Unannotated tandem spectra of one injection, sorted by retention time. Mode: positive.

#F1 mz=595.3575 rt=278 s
  Peak m/z  Rel. Int.
---------------------
   89.0557        1.7
  133.0829        2.9
  221.1356        2.2
  243.1504        1.7
  247.2048        1.4
  291.2299        1.8
  592.3471        2.2
  592.8745        3.6
  593.3775        4.7
  595.3564      100.0

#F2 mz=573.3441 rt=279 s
  Peak m/z  Rel. Int.
---------------------
   89.0553        4.0
  133.0814        6.5
  155.0980        2.0
  165.0887        2.1
  177.1089        2.6
  570.3302        2.7
  570.8657        2.5
  571.3456        1.9
  571.3698        2.3
  573.3428      100.0

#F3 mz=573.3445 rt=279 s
  Peak m/z  Rel. Int.
---------------------
  133.0823        3.4
  165.0865        1.8
  177.1098        2.8
  221.1376        2.3
  359.2932        4.2
  570.3354        3.2
  570.8671        3.5
  570.9980        2.1
  571.3636        4.8
  573.3436      100.0

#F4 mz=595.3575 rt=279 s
  Peak m/z  Rel. Int.
---------------------
   89.0548        2.7
  121.0601        1.8
  133.0810        4.5
  144.0799        1.2
  177.1097        1.7
  254.1386        1.4
  592.3491        2.4
  592.8791        3.3
  593.3716        3.5
  595.3558      100.0

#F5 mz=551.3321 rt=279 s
  Peak m/z  Rel. Int.
---------------------
   85.0969        2.0
   89.0546        4.7
  133.0826        4.0
  165.0889        2.4
  166.0880        1.9
  177.1107        2.1
  541.3555        1.8
  548.8540        2.4
  549.3651        3.6
  551.3300      100.0

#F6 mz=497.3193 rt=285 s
  Peak m/z  Rel. Int.
---------------------
   89.0559        4.3
  133.0819        3.8
  177.1089        3.1
  178.1146        2.2
  486.3263        2.4
  494.8465        2.0
  495.3141        4.0
  495.3526        2.4
  495.3871        3.2
  497.3187      100.0

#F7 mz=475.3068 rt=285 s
  Peak m/z  Rel. Int.
---------------------
   89.0541        3.2
  473.3453      100.0
  475.3049       64.3

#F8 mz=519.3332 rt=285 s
  Peak m/z  Rel. Int.
---------------------
  517.3727      100.0
  519.3326       67.9

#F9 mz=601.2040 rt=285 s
  Peak m/z  Rel. Int.
---------------------
  247.2410        8.0
  265.2520       23.5
  266.2539        4.2
  283.2628      100.0
  284.2661       18.7
  601.2052       25.6

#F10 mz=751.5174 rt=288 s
  Peak m/z  Rel. Int.
---------------------
  751.3953        0.8
  751.5180      100.0

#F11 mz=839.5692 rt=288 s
  Peak m/z  Rel. Int.
---------------------
  835.6066        1.3
  836.6270        0.8
  839.5703      100.0

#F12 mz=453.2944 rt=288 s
  Peak m/z  Rel. Int.
---------------------
   89.0535        2.2
   99.1119        2.2
  133.0825        2.9
  177.1096        4.1
  199.1198        2.8
  309.2033        1.0
  323.2542        1.0
  450.2845        2.2
  450.7847        2.9
  453.2934      100.0

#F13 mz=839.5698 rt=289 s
  Peak m/z  Rel. Int.
---------------------
  315.2841        0.7
  692.3031        0.6
  835.6092        1.5
  837.5543        0.8
  839.5699      100.0

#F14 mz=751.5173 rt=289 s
  Peak m/z  Rel. Int.
---------------------
  751.4156        1.1
  751.5180      100.0

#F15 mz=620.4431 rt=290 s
  Peak m/z  Rel. Int.
---------------------
  289.9427        1.9
  393.9659        1.5
  413.9738        1.6
  475.9905        1.5
  477.9894        2.0
  540.0050        6.8
  558.0199        3.1
  620.4429      100.0

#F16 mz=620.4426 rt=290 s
  Peak m/z  Rel. Int.
---------------------
  540.0071        4.2
  558.0182        1.9
  620.4442      100.0

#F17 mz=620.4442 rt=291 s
  Peak m/z  Rel. Int.
---------------------
  321.2397       69.5
  322.2426       12.6
  323.2484        2.6
  540.0043        4.7
  620.4428      100.0

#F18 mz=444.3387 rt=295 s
  Peak m/z  Rel. Int.
---------------------
  259.0323        2.0
  315.0971        3.7
  371.1592        1.9
  389.1700        7.0
  444.3385      100.0

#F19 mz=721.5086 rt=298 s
  Peak m/z  Rel. Int.
---------------------
  191.0828        1.4
  261.1056        1.3
  533.2474        1.4
  678.1171        1.1
  694.2640        1.4
  700.5096        2.7
  705.7932        1.2
  717.4554        1.6
  719.5055        1.5
  721.5075      100.0

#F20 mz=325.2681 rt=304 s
  Peak m/z  Rel. Int.
---------------------
  131.9703        6.8
  141.1224        5.2
  165.1623        7.1
  285.1692        7.1
  303.1927        8.1
  307.2951        6.1
  323.2533        9.4
  325.2670      100.0

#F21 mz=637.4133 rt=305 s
  Peak m/z  Rel. Int.
---------------------
  309.2093        9.2
  337.0999       12.2
  478.3365        9.7
  498.1765        9.0
  537.3594       13.5
  538.3533        9.0
  633.4539       13.0
  634.4590       64.6
  635.4557       22.2
  637.4070      100.0

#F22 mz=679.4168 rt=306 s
  Peak m/z  Rel. Int.
---------------------
  306.1766        6.0
  337.1126        9.8
  365.1407       31.3
  365.2060        5.8
  366.1471        9.2
  411.2219        6.6
  676.3989        8.4
  676.7440        9.6
  677.4858       56.4
  679.4186      100.0

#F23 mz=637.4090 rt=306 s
  Peak m/z  Rel. Int.
---------------------
  169.0950        8.4
  283.2688        6.6
  325.2081        6.9
  337.1124        7.4
  357.2947        6.9
  633.4408       14.5
  634.4617       55.3
  635.3958       12.7
  635.4701       15.0
  637.4022      100.0

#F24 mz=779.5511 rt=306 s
  Peak m/z  Rel. Int.
---------------------
   99.9821        7.9
  149.0533        8.2
  165.1276       10.1
  351.1970        8.8
  351.2478        7.9
  394.2014        8.5
  734.4700        8.5
  775.5482        9.6
  777.5270       11.5
  779.5552      100.0

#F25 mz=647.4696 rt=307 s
  Peak m/z  Rel. Int.
---------------------
  177.0995        5.4
  178.1717        5.7
  246.1619        5.6
  337.1041       27.1
  484.3365        5.4
  644.0098        6.8
  644.3966       10.0
  645.3503        5.9
  645.4713        5.4
  647.4713      100.0

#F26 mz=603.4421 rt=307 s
  Peak m/z  Rel. Int.
---------------------
  132.0617        8.0
  191.0356        8.5
  263.2357       11.4
  313.2533        9.7
  331.2234        8.0
  538.2194        9.5
  600.9935        7.7
  601.3694       14.2
  601.4177       21.6
  603.4482      100.0

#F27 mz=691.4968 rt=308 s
  Peak m/z  Rel. Int.
---------------------
  279.1213        4.2
  295.2184        4.4
  320.0737        4.7
  365.1415        5.8
  510.4146        5.2
  642.3145        4.2
  671.4672        5.0
  673.5073        5.9
  689.4900        6.2
  691.4959      100.0

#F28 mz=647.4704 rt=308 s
  Peak m/z  Rel. Int.
---------------------
  136.0727        4.1
  183.1782        3.8
  337.1070       28.4
  369.1651        4.6
  394.2816        4.1
  643.4099        4.3
  644.0121       10.4
  645.3827        4.7
  645.4424       10.8
  647.4692      100.0

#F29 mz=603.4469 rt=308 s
  Peak m/z  Rel. Int.
---------------------
  118.9679        6.2
  167.1086        4.9
  342.2237        5.7
  343.2696        4.6
  454.3359        5.4
  548.3433        4.6
  600.4160        7.9
  601.3785        6.2
  601.4182        9.7
  603.4440      100.0

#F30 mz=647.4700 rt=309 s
  Peak m/z  Rel. Int.
---------------------
   87.0397        3.3
  336.0373        4.2
  337.1067       21.1
  365.1281        4.2
  370.1657        3.5
  562.0382        3.3
  617.4555        3.4
  626.0305        3.3
  645.8258        3.5
  647.4683      100.0

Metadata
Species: Homo sapiens
Instrument: maXis
Study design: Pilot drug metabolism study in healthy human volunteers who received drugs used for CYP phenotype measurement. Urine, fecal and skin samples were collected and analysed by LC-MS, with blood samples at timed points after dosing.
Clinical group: healthy
Material: feces
Title: DrugMetabolism
Keywords: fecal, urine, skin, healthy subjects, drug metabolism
